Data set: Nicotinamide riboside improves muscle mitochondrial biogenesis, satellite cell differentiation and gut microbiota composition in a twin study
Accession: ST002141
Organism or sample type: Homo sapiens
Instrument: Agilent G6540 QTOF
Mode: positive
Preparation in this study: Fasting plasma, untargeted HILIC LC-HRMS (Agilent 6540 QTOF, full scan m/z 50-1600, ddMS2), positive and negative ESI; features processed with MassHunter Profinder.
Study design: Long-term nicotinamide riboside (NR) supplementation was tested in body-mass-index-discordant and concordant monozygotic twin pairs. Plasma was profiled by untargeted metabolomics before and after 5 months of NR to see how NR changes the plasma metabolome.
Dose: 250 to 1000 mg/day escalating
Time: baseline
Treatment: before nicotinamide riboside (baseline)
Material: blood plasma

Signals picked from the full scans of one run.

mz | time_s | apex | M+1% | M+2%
150.112 | 432 | 4.1e2 | - | -
416.210 | 432 | 7.5e2 | - | -
527.435 | 432 | 6.5e2 | - | -
197.128 | 432 | 4.3e2 | - | -
513.420 | 432 | 3.7e2 | - | -
311.057 | 432 | 3.7e2 | - | -
377.326 | 433 | 4.3e2 | - | -
381.338 | 433 | 4.2e2 | - | -
311.304 | 433 | 4.1e2 | - | -
184.141 | 433 | 3.9e2 | - | -
318.877 | 434 | 5.9e2 | - | -
136.061 | 434 | 4.2e2 | - | -
256.174 | 434 | 6.3e2 | - | -
394.165 | 434 | 5.6e2 | - | -
384.401 | 434 | 5.0e2 | - | -
571.460 | 434 | 5.0e2 | - | -
125.070 | 434 | 4.3e2 | - | -
325.200 | 435 | 4.4e2 | - | -
185.983 | 435 | 4.0e2 | - | -
152.947 | 435 | 5.6e2 | - | -
227.156 | 435 | 4.7e2 | - | -
297.276 | 435 | 4.2e2 | - | -
148.111 | 435 | 3.7e2 | - | -
302.304 | 436 | 6.1e2 | - | -
114.065 | 436 | 4.8e2 | - | -
178.124 | 437 | 7.1e2 | - | -
615.489 | 437 | 4.4e2 | - | -
123.086 | 437 | 6.8e2 | - | -
237.168 | 437 | 5.4e2 | - | -
274.272 | 437 | 5.4e2 | - | -
322.287 | 437 | 4.9e2 | - | -
223.153 | 437 | 3.9e2 | - | -
787.602 | 437 | 3.7e2 | - | -
152.070 | 437 | 3.6e2 | - | -
435.320 | 438 | 7.5e2 | - | -
323.931 | 438 | 4.7e2 | - | -
437.347 | 439 | 5.7e2 | - | -
388.252 | 439 | 5.3e2 | - | -
402.359 | 439 | 5.3e2 | - | -
223.991 | 439 | 4.4e2 | - | -
266.221 | 439 | 3.9e2 | - | -
316.321 | 439 | 6.1e2 | - | -
311.312 | 439 | 5.6e2 | - | -
599.460 | 439 | 5.3e2 | - | -
223.217 | 439 | 3.9e2 | - | -
101.060 | 439 | 3.9e2 | - | -
327.077 | 439 | 3.6e2 | - | -
416.213 | 440 | 7.0e2 | - | -
308.294 | 440 | 6.4e2 | - | -
359.903 | 440 | 6.1e2 | - | -
430.386 | 440 | 5.7e2 | - | -
282.281 | 440 | 4.3e2 | - | -
244.263 | 440 | 3.8e2 | - | -
336.318 | 440 | 5.5e2 | - | -
272.256 | 440 | 4.5e2 | - | -
351.329 | 440 | 4.4e2 | - | -
428.336 | 441 | 5.5e2 | - | -
103.050 | 441 | 4.7e2 | - | -
259.188 | 441 | 3.8e2 | - | -
295.213 | 442 | 6.1e2 | - | -
369.382 | 442 | 4.8e2 | - | -
156.113 | 442 | 4.7e2 | - | -
282.903 | 442 | 4.5e2 | - | -
794.651 | 442 | 4.2e2 | - | -
186.981 | 442 | 3.8e2 | - | -
158.153 | 442 | 7.6e2 | - | -
226.159 | 442 | 7.5e2 | - | -
413.266 | 442 | 5.3e2 | - | -
203.063 | 442 | 5.2e2 | - | -
571.454 | 442 | 4.6e2 | - | -
613.478 | 442 | 4.1e2 | - | -
364.339 | 443 | 6.8e2 | - | -
372.186 | 443 | 4.3e2 | - | -
396.332 | 443 | 4.3e2 | - | -
384.399 | 443 | 3.8e2 | - | -
460.238 | 443 | 6.0e2 | - | -
243.288 | 443 | 6.0e2 | - | -
309.231 | 443 | 4.8e2 | - | -
402.357 | 443 | 4.2e2 | - | -
225.135 | 444 | 5.7e2 | - | -
124.038 | 444 | 4.4e2 | - | -
395.357 | 445 | 6.2e2 | - | -
165.112 | 445 | 5.6e2 | - | -
377.326 | 445 | 5.5e2 | - | -
226.180 | 445 | 4.5e2 | - | -
372.189 | 446 | 4.5e2 | - | -
289.292 | 446 | 4.2e2 | - | -
180.990 | 446 | 4.1e2 | - | -
298.876 | 446 | 4.1e2 | - | -
480.779 | 446 | 3.9e2 | - | -
244.191 | 446 | 7.9e2 | - | -
313.366 | 446 | 6.2e2 | - | -
120.982 | 446 | 4.4e2 | - | -
257.266 | 446 | 3.7e2 | - | -
548.288 | 446 | 3.6e2 | - | -
311.302 | 446 | 3.6e2 | - | -
336.314 | 447 | 5.3e2 | - | -
615.482 | 447 | 5.2e2 | - | -
114.091 | 447 | 4.2e2 | - | -
172.956 | 447 | 4.1e2 | - | -
152.118 | 448 | 7.9e2 | - | -
516.393 | 448 | 6.7e2 | - | -
308.290 | 448 | 4.7e2 | - | -
375.873 | 448 | 3.6e2 | - | -
287.889 | 448 | 6.6e2 | - | -
140.963 | 448 | 5.9e2 | - | -
300.204 | 448 | 4.7e2 | - | -
679.509 | 448 | 4.4e2 | - | -
430.388 | 448 | 3.6e2 | - | -
131.962 | 449 | 7.4e2 | - | -
309.226 | 449 | 5.3e2 | - | -
378.324 | 449 | 4.4e2 | - | -
127.074 | 449 | 3.6e2 | - | -
74.096 | 450 | 5.3e2 | - | -
184.144 | 450 | 4.6e2 | - | -
417.846 | 450 | 3.9e2 | - | -
227.175 | 450 | 6.8e2 | - | -
322.285 | 450 | 3.9e2 | - | -
105.042 | 450 | 3.7e2 | - | -
59.060 | 450 | 3.6e2 | - | -
181.989 | 451 | 5.0e2 | - | -
566.570 | 451 | 4.7e2 | - | -
425.365 | 451 | 5.8e2 | - | -
302.306 | 451 | 4.8e2 | - | -
115.087 | 451 | 4.1e2 | - | -
548.288 | 452 | 5.6e2 | - | -
101.060 | 452 | 5.1e2 | - | -
401.874 | 452 | 5.0e2 | - | -
181.133 | 452 | 5.0e2 | - | -
155.081 | 452 | 3.8e2 | - | -
227.172 | 453 | 5.4e2 | - | -
114.065 | 453 | 4.0e2 | - | -
152.118 | 453 | 6.3e2 | - | -
336.321 | 453 | 5.4e2 | - | -
196.125 | 453 | 4.2e2 | - | -
198.940 | 453 | 4.0e2 | - | -
584.473 | 454 | 5.8e2 | - | -
179.126 | 454 | 5.4e2 | - | -
527.430 | 454 | 5.0e2 | - | -
234.999 | 454 | 5.1e2 | - | -
256.177 | 454 | 4.0e2 | - | -
419.316 | 454 | 3.9e2 | - | -
282.904 | 454 | 3.7e2 | - | -
152.035 | 455 | 6.8e2 | - | -
221.137 | 455 | 3.8e2 | - | -
359.899 | 456 | 5.2e2 | - | -
395.354 | 456 | 4.3e2 | - | -
755.619 | 456 | 4.0e2 | - | -
295.211 | 456 | 5.6e2 | - | -
184.986 | 456 | 5.4e2 | - | -
522.350 | 456 | 4.3e2 | - | -
571.450 | 457 | 4.2e2 | - | -
460.239 | 457 | 4.2e2 | - | -
97.969 | 457 | 3.6e2 | - | -
313.366 | 457 | 6.2e2 | - | -
142.097 | 457 | 5.7e2 | - | -
394.159 | 457 | 4.4e2 | - | -
195.149 | 457 | 4.4e2 | - | -
364.342 | 458 | 6.6e2 | - | -
214.252 | 458 | 5.2e2 | - | -
114.090 | 458 | 4.9e2 | - | -
556.437 | 459 | 7.8e2 | - | -
136.062 | 459 | 6.2e2 | - | -
198.939 | 459 | 4.8e2 | - | -
103.050 | 459 | 4.7e2 | - | -
628.496 | 459 | 4.4e2 | - | -
435.322 | 459 | 6.5e2 | - | -
244.190 | 459 | 6.0e2 | - | -
384.402 | 459 | 5.2e2 | - | -
115.085 | 459 | 4.0e2 | - | -
428.336 | 460 | 4.2e2 | - | -
323.929 | 460 | 4.1e2 | - | -
226.185 | 460 | 4.1e2 | - | -
385.899 | 460 | 3.6e2 | - | -
255.232 | 460 | 3.6e2 | - | -
131.962 | 461 | 4.5e2 | - | -
327.946 | 461 | 4.1e2 | - | -
615.486 | 461 | 3.6e2 | - | -
302.305 | 461 | 5.8e2 | - | -
336.321 | 461 | 5.4e2 | - | -
658.510 | 461 | 4.8e2 | - | -
601.477 | 461 | 4.0e2 | - | -
120.982 | 462 | 5.8e2 | - | -
198.160 | 462 | 4.4e2 | - | -
327.077 | 462 | 3.9e2 | - | -
227.175 | 462 | 5.9e2 | - | -
613.473 | 462 | 5.1e2 | - | -
318.874 | 462 | 5.0e2 | - | -
184.144 | 462 | 4.3e2 | - | -
272.258 | 463 | 5.1e2 | - | -
285.243 | 463 | 4.7e2 | - | -
309.227 | 464 | 7.4e2 | - | -
336.316 | 464 | 4.9e2 | - | -
287.891 | 464 | 3.6e2 | - | -
222.113 | 464 | 8.0e2 | - | -
226.159 | 464 | 5.6e2 | - | -
114.055 | 464 | 4.9e2 | - | -
300.207 | 464 | 4.5e2 | - | -
469.392 | 464 | 4.1e2 | - | -
205.088 | 464 | 3.9e2 | - | -
